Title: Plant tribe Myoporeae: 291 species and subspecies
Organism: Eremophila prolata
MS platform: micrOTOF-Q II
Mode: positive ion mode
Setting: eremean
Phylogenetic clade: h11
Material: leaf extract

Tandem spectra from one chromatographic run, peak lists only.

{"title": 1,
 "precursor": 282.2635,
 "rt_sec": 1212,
 "ms2": [[67.054,21],[69.070,87],[71.087,33],[81.070,33],[83.086,100],[86.058,15],[93.071,36],[95.086,36],[97.064,29],[97.101,55],[100.078,17],[107.087,18],[111.080,26],[111.117,28],[114.092,29],[121.101,27],[125.137,15],[149.135,18]]}

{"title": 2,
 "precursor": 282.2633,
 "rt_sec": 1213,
 "ms2": [[67.055,20],[69.070,84],[71.084,30],[81.070,27],[83.086,100],[86.062,19],[93.070,18],[95.085,51],[97.065,33],[97.101,56],[100.076,22],[107.083,33],[109.101,28],[111.117,27],[114.092,23],[121.101,24],[135.116,27],[149.139,18]]}

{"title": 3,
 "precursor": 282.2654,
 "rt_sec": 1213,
 "ms2": [[67.054,20],[69.070,100],[71.085,36],[81.069,33],[83.086,89],[93.074,16],[95.087,31],[97.064,21],[97.102,63],[100.077,28],[107.084,20],[109.101,21],[111.082,26],[111.117,30],[114.092,31],[121.102,21],[128.107,17],[135.115,28]]}

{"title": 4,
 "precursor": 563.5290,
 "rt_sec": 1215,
 "ms2": [[128.104,5],[136.120,4],[240.249,5],[255.118,5],[265.252,11],[273.199,5],[282.279,100],[283.288,21],[318.227,5],[331.705,4]]}

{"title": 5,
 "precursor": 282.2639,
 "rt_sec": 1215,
 "ms2": [[69.070,91],[71.085,38],[81.070,35],[83.086,100],[85.101,20],[86.059,22],[93.072,18],[95.086,46],[97.067,18],[97.101,83],[100.075,37],[107.085,28],[109.102,18],[111.081,22],[111.118,18],[114.091,37],[121.102,34],[135.121,30]]}

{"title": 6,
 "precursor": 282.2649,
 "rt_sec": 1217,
 "ms2": [[67.055,19],[69.070,97],[71.086,26],[81.069,41],[83.086,100],[85.101,21],[93.070,34],[95.087,47],[97.066,33],[97.100,79],[100.075,40],[107.084,21],[111.079,29],[111.115,26],[114.093,22],[121.101,30],[125.096,22],[135.117,31]]}

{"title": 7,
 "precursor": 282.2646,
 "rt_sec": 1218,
 "ms2": [[69.070,100],[71.086,24],[79.055,17],[81.069,35],[83.086,92],[86.061,17],[93.070,21],[95.086,52],[97.065,24],[97.101,72],[100.077,34],[107.087,24],[109.100,23],[111.081,17],[111.115,27],[114.093,17],[121.103,22],[135.119,17]]}

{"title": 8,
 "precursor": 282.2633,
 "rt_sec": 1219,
 "ms2": [[67.053,29],[69.070,100],[71.084,39],[81.071,36],[83.086,99],[86.059,21],[93.071,31],[95.085,45],[97.065,36],[97.101,92],[100.076,43],[107.086,30],[109.103,28],[111.082,22],[111.117,25],[114.092,32],[121.103,23],[135.115,27]]}

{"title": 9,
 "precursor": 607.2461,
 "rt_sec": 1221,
 "ms2": [[109.102,7],[137.138,9],[314.092,6],[315.197,11],[331.180,6],[349.200,6],[547.218,12],[591.374,5],[607.250,100]]}

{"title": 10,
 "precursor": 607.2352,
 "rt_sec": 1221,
 "ms2": [[107.065,74],[137.151,100],[316.241,64],[547.225,76]]}

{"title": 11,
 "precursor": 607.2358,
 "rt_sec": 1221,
 "ms2": [[269.072,82],[329.243,74],[529.358,100],[547.219,94]]}

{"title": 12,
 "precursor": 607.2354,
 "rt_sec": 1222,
 "ms2": [[239.125,38],[242.136,37],[273.169,46],[315.194,53],[327.237,44],[547.234,100]]}

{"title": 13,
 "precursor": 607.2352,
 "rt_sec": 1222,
 "ms2": [[177.117,57],[229.123,64],[315.194,99],[532.216,49],[547.226,100],[548.227,57]]}

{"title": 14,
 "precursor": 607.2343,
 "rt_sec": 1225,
 "ms2": [[109.100,45],[125.091,54],[137.129,100],[209.103,45],[277.123,49],[281.177,50],[305.149,41],[419.229,49],[463.554,55],[547.227,97],[548.270,56]]}

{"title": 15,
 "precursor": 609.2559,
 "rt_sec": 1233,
 "ms2": [[81.071,9],[187.053,5],[218.130,5],[273.144,15],[274.160,9],[291.144,5],[291.198,5],[297.184,5],[316.173,6],[317.219,7],[455.465,6],[531.239,5],[591.258,17],[592.325,5],[593.563,7],[607.225,5],[607.284,5],[609.264,100]]}

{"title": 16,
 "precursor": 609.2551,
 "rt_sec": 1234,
 "ms2": [[81.069,4],[137.130,3],[177.096,3],[239.211,3],[255.146,4],[273.149,4],[291.193,3],[309.167,3],[331.186,3],[455.236,4],[550.291,3],[559.221,3],[591.273,11],[591.348,5],[592.270,6],[593.439,3],[609.263,100]]}

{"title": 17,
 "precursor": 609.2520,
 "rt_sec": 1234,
 "ms2": [[81.071,15],[137.055,12],[137.133,28],[273.147,39],[274.180,14],[299.198,15],[416.718,17],[437.260,14],[464.266,12],[505.345,13],[515.302,14],[531.331,12],[579.979,15],[591.247,100],[592.251,40],[592.351,14],[593.232,15],[607.258,21]]}

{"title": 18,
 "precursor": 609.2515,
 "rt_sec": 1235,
 "ms2": [[79.055,9],[81.071,15],[137.132,11],[273.148,9],[290.222,9],[476.282,8],[515.270,12],[531.235,24],[532.252,18],[559.226,14],[577.219,10],[578.253,8],[582.272,9],[591.257,100],[591.331,40],[592.261,41],[593.259,9],[607.267,32]]}

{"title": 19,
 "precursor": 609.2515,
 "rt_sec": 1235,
 "ms2": [[81.072,8],[137.135,8],[177.084,7],[191.080,8],[217.078,8],[245.145,7],[297.188,17],[367.216,7],[485.234,8],[531.241,14],[532.247,13],[550.253,12],[551.303,10],[559.250,12],[578.062,7],[591.256,100],[592.272,38],[607.240,9]]}

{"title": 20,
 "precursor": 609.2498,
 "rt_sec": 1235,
 "ms2": [[273.159,6],[515.299,5],[531.233,17],[532.239,6],[549.244,7],[550.267,6],[559.226,9],[577.232,6],[591.259,100],[592.270,43],[593.258,13]]}

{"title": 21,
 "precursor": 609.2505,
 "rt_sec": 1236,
 "ms2": [[137.128,5],[531.237,12],[531.297,7],[549.245,5],[550.259,8],[559.216,6],[591.259,100],[592.260,31],[593.260,5]]}

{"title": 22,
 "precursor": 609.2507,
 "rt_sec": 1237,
 "ms2": [[531.242,17],[550.264,8],[559.239,8],[560.250,5],[577.246,5],[591.257,100],[592.265,45],[593.255,6]]}

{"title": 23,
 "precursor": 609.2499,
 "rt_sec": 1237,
 "ms2": [[531.239,12],[559.228,7],[591.258,100],[592.264,30],[593.259,5]]}

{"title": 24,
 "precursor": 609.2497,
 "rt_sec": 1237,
 "ms2": [[531.236,10],[559.236,7],[591.260,100],[592.259,39],[593.269,6]]}

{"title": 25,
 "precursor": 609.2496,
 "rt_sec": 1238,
 "ms2": [[531.241,12],[559.234,7],[591.256,100],[592.259,41],[593.257,5]]}

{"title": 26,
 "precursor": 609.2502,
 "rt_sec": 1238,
 "ms2": [[531.246,12],[559.234,8],[591.258,100],[592.261,34],[593.265,6]]}

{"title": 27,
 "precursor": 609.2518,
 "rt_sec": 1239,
 "ms2": [[531.241,12],[550.255,6],[559.230,10],[591.256,100],[592.262,32],[593.268,5]]}

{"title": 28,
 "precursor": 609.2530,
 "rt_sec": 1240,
 "ms2": [[531.238,17],[559.238,8],[591.260,100],[592.263,37],[593.269,8]]}

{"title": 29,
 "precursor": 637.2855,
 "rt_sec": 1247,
 "ms2": [[274.927,6],[393.079,11],[525.217,8],[526.184,7],[581.241,100],[582.242,33],[583.232,11],[583.298,12]]}

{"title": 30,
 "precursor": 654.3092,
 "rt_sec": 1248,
 "ms2": [[317.220,4],[337.032,4],[469.121,4],[581.244,21],[581.325,5],[582.227,4],[583.257,5],[637.302,100],[638.312,33],[639.315,10]]}

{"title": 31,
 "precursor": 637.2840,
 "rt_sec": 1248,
 "ms2": [[165.051,6],[178.131,6],[304.744,8],[337.021,6],[393.078,5],[393.159,6],[525.180,26],[581.241,100],[581.517,5],[581.698,5],[582.255,30],[582.406,5],[583.237,7]]}

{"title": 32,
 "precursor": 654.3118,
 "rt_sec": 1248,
 "ms2": [[184.106,5],[351.152,5],[581.242,28],[581.297,16],[582.242,6],[637.307,100],[637.557,6],[638.306,52],[638.384,19],[639.299,11]]}

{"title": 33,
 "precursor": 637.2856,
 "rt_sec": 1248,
 "ms2": [[337.031,5],[393.093,7],[525.176,12],[581.244,100],[582.236,26],[583.249,8],[584.206,3]]}

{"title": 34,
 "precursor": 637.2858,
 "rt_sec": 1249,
 "ms2": [[192.105,4],[337.026,7],[393.087,7],[394.080,3],[525.171,16],[581.246,100],[581.708,3],[582.247,24],[583.263,9],[620.425,3]]}

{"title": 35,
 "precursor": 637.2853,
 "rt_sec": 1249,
 "ms2": [[161.133,3],[332.170,3],[337.025,3],[393.084,6],[393.163,3],[525.176,14],[525.258,5],[526.172,3],[580.685,3],[581.240,100],[582.247,23],[583.251,4],[583.363,3]]}

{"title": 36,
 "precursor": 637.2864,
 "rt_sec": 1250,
 "ms2": [[217.155,4],[337.020,5],[393.082,14],[525.175,10],[526.301,4],[581.242,100],[581.437,5],[582.245,47],[583.251,4]]}

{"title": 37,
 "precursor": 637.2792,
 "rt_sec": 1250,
 "ms2": [[325.178,7],[469.093,5],[525.187,13],[526.178,8],[581.239,100],[581.431,8],[582.232,28],[583.251,6]]}

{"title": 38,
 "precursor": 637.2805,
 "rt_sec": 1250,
 "ms2": [[267.227,5],[393.274,5],[525.178,9],[581.235,100],[582.241,37],[583.255,8],[583.393,9],[605.361,6]]}

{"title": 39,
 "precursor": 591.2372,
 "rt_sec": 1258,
 "ms2": [[195.129,81],[199.141,67],[589.267,100]]}

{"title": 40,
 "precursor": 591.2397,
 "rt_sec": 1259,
 "ms2": [[515.302,55],[533.244,52],[543.383,52],[589.241,100]]}

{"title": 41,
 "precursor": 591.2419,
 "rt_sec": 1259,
 "ms2": [[177.123,84],[517.293,86],[589.246,100]]}

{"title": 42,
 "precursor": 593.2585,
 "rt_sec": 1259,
 "ms2": [[109.105,8],[137.136,7],[207.101,7],[214.094,8],[443.216,6],[532.384,8],[533.253,8],[591.259,100]]}

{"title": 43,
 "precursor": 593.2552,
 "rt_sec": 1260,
 "ms2": [[137.129,5],[177.100,7],[245.148,6],[270.255,5],[371.444,5],[432.241,6],[487.280,6],[489.282,6],[517.789,7],[533.273,11],[591.263,100],[591.469,7]]}

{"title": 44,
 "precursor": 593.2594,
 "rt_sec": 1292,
 "ms2": [[277.168,64],[301.237,74],[533.255,100],[570.414,66]]}

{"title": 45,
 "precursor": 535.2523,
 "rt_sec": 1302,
 "ms2": [[535.272,100]]}

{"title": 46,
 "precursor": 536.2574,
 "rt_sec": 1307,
 "ms2": [[78.983,96],[435.270,87],[444.327,100],[507.307,90]]}

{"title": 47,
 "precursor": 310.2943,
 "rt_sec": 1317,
 "ms2": [[67.053,23],[69.070,60],[71.085,46],[81.068,31],[83.085,100],[85.101,18],[93.071,19],[95.085,61],[97.067,25],[97.101,65],[100.078,28],[107.084,43],[109.102,25],[111.118,31],[114.090,29],[121.103,26],[128.107,18],[135.118,18]]}

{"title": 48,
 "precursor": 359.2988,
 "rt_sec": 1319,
 "ms2": [[67.054,24],[69.071,12],[71.085,100],[81.068,40],[83.085,43],[85.100,63],[95.086,78],[96.089,10],[97.102,43],[98.101,11],[109.099,50],[111.116,19],[113.133,10],[123.117,13],[137.130,9],[267.270,12],[268.269,13],[341.307,21]]}

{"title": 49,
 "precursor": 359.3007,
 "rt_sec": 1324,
 "ms2": [[67.054,13],[69.071,15],[71.085,100],[72.088,9],[81.070,40],[83.084,40],[85.102,71],[95.087,68],[97.099,30],[99.118,11],[109.101,30],[111.117,23],[113.133,11],[123.117,23],[137.131,10],[267.269,21],[285.276,8],[341.303,19]]}

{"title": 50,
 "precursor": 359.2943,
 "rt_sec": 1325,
 "ms2": [[67.054,20],[69.069,30],[71.085,86],[72.090,11],[81.070,30],[82.070,10],[83.085,55],[85.101,100],[95.085,93],[97.102,41],[99.118,14],[109.100,46],[111.116,29],[123.118,23],[151.147,9],[267.263,12],[285.275,10],[341.308,14]]}

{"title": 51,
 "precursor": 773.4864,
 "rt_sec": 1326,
 "ms2": [[173.127,6],[175.150,5],[241.191,8],[259.208,15],[261.216,6],[262.215,5],[333.246,16],[334.257,5],[335.262,29],[578.107,5],[611.471,100],[612.472,44],[612.632,6],[613.475,8],[719.469,6],[720.452,5],[755.526,14],[756.584,5]]}

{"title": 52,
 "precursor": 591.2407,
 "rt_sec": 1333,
 "ms2": [[177.093,100],[231.169,16],[241.194,23],[299.240,15],[301.216,56],[310.160,14],[313.263,15],[333.285,12],[421.212,17],[531.224,14]]}

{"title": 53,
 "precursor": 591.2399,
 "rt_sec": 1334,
 "ms2": [[95.086,14],[135.148,20],[137.130,18],[177.092,100],[178.097,14],[179.085,16],[179.159,14],[191.109,26],[241.196,16],[245.149,20],[259.206,15],[273.156,16],[279.145,16],[299.204,31],[301.216,65],[313.268,23],[334.251,14],[492.350,14]]}

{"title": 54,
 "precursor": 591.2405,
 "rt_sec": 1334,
 "ms2": [[83.086,15],[109.105,13],[163.077,15],[177.093,49],[177.140,13],[191.111,14],[195.196,12],[241.199,13],[259.204,12],[276.192,13],[299.201,15],[301.221,100],[311.169,15],[314.259,13],[334.254,12],[421.218,14],[422.272,14],[487.205,12]]}

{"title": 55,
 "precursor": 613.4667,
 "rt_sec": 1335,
 "ms2": [[95.084,48],[159.112,24],[161.130,25],[171.109,26],[173.127,24],[199.145,26],[259.209,42],[261.213,25],[297.214,22],[333.235,78],[335.259,100],[336.249,29],[337.274,29],[343.360,29],[521.625,22],[595.478,42],[596.478,26]]}

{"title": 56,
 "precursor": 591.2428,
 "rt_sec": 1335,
 "ms2": [[125.127,13],[137.051,15],[163.067,15],[177.089,100],[259.161,13],[287.182,12],[301.219,54],[310.136,16],[421.219,31],[531.256,21],[559.237,17]]}

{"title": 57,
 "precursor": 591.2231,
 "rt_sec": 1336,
 "ms2": [[95.084,21],[163.072,21],[177.091,100],[191.113,29],[241.154,19],[243.129,27],[255.139,18],[259.201,33],[273.153,32],[301.212,76],[302.198,28],[313.277,40],[315.193,22],[335.252,22]]}

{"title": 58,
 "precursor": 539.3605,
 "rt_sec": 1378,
 "ms2": [[81.070,35],[95.087,4],[109.098,5],[123.115,5],[137.132,100],[138.143,12],[149.143,8],[163.037,4],[175.017,3],[181.051,7],[205.195,53],[206.208,17],[318.167,3],[335.327,3],[355.095,3],[385.233,14],[386.244,5],[463.682,3]]}

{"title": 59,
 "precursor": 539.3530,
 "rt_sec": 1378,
 "ms2": [[81.070,46],[82.071,6],[109.100,6],[123.118,7],[137.133,100],[138.136,17],[139.136,3],[149.139,9],[150.144,2],[163.037,4],[181.051,4],[205.195,64],[206.196,14],[207.201,5],[283.281,3],[385.239,14],[386.240,4],[521.356,2]]}

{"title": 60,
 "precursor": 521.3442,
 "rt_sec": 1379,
 "ms2": [[79.053,3],[81.070,73],[82.072,7],[95.086,9],[109.100,7],[123.115,9],[135.117,6],[137.133,100],[138.139,8],[149.130,15],[163.040,9],[181.048,13],[203.081,3],[205.193,68],[206.199,12],[286.176,3],[303.067,3],[385.245,6]]}
